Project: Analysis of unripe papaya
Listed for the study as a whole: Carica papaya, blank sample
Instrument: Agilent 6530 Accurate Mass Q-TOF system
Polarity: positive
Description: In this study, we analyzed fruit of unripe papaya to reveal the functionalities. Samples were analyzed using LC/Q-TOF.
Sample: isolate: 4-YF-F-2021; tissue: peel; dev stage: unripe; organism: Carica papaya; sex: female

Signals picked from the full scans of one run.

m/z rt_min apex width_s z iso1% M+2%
380.278 17.76 2.6e3 6 - - -
240.187 17.76 2.1e3 5 - - -
110.096 17.76 1.8e3 7 - - -
221.173 17.76 1.7e3 4 - - -
192.174 17.77 1.7e3 6 - - -
360.202 17.77 1.3e3 5 - - -
248.188 17.77 1.3e3 5 - - -
108.081 17.77 2.6e3 6 - - -
122.096 17.77 1.7e3 5 - - -
674.169 17.77 1.4e3 8 - - -
182.979 17.78 1.4e3 7 - - -
124.112 17.78 2.0e3 7 - - -
109.089 17.78 1.3e3 6 - - -
210.181 17.79 1.7e3 4 - - -
221.171 17.80 1.4e3 3 - - -
229.678 17.80 1.3e3 3 - - -
246.180 17.80 1.2e3 2 - - -
99.925 17.80 1.4e3 6 - - -
244.181 17.81 1.3e3 6 - - -
122.093 17.83 1.2e3 6 - - -
157.966 17.83 1.3e3 2 - - -
182.977 17.84 1.3e3 2 - - -
281.197 17.87 1.5e3 8 - - -
182.980 17.87 1.6e3 17 - - -
99.926 17.90 1.2e3 10 - - -
182.978 17.93 1.4e3 2 - - -
281.195 17.97 1.3e3 6 - - -
122.053 18.00 2.8e3 21 - - -
220.167 18.01 1.5e3 2 - - -
157.966 18.01 1.2e3 9 - - -
220.170 18.03 1.3e3 4 - - -
238.804 18.04 1.4e3 7 - - -
103.956 18.06 1.3e3 7 - - -
131.931 18.06 1.2e3 4 - - -
154.967 18.08 1.2e3 15 - - -
157.966 18.09 1.3e3 4 - - -
611.160 18.09 2.9e3 4 1 26 -
77.502 18.09 1.3e3 2 - - -
238.347 18.15 1.2e3 3 - - -
59.051 18.17 1.5e3 17 - - -
128.952 18.18 2.0e3 17 - - -
384.191 18.19 2.6e3 4 - - -
131.930 18.19 1.2e3 12 - - -
182.982 18.19 1.2e3 3 - - -
175.976 18.20 1.8e3 17 - - -
128.953 18.21 1.4e3 3 - - -
128.952 18.25 1.8e3 28 - - -
175.976 18.26 1.7e3 24 - - -
182.979 18.28 1.8e3 16 - - -
88.932 18.30 1.2e3 71 - - -
157.966 18.31 1.2e3 11 - - -
247.185 18.32 1.4e3 5 - - -
379.100 18.33 2.9e3 5 - - -
247.185 18.36 1.6e3 6 - - -
172.132 18.37 1.8e3 10 - - -
124.962 18.37 1.4e3 8 - - -
109.944 18.39 1.3e3 15 - - -
99.926 18.39 1.2e3 16 - - -
207.087 18.41 1.3e3 7 - - -
133.013 18.41 1.3e3 17 - - -
248.193 18.41 1.7e3 4 - - -
121.140 18.45 1.4e3 2 - - -
237.674 18.46 1.4e3 9 - - -
246.173 18.48 2.1e3 5 - - -
252.164 18.48 1.6e3 5 - - -
175.979 18.48 1.2e3 2 - - -
489.331 18.48 1.8e3 6 - - -
252.158 18.48 1.5e3 4 - - -
122.053 18.49 3.0e3 21 - - -
77.501 18.52 1.2e3 1 - - -
131.929 18.54 1.3e3 11 - - -
385.701 18.55 2.0e3 5 - - -
158.001 18.55 2.6e3 56 - - -
111.984 18.58 1.5e3 13 - - -
182.981 18.59 1.4e3 3 - - -
113.963 18.60 1.8e3 36 - - -
103.956 18.62 1.3e3 43 - - -
175.975 18.64 1.6e3 14 - - -
182.976 18.65 1.2e3 2 - - -
131.930 18.67 1.2e3 13 - - -
239.813 18.68 1.5e3 5 - - -
99.926 18.70 1.2e3 12 - - -
154.968 18.71 1.2e3 1 - - -
238.684 18.73 2.9e3 4 - - -
109.944 18.73 1.4e3 23 - - -
77.502 18.76 1.3e3 4 - - -
151.043 18.78 1.6e3 16 - - -
140.953 18.79 2.7e3 104 - - -
128.952 18.80 1.8e3 10 - - -
354.175 18.80 2.9e3 5 - - -
237.171 18.83 1.3e3 2 - - -
182.980 18.87 1.4e3 5 - - -
254.194 18.88 1.2e3 1 - - -
109.944 18.89 1.2e3 9 - - -
119.048 18.90 1.4e3 5 - - -
240.195 18.90 2.6e3 6 - - -
157.965 18.91 1.2e3 4 - - -
475.355 18.93 2.6e3 4 - - -
127.039 18.93 2.4e3 3 - - -
273.181 18.93 1.3e3 5 - - -
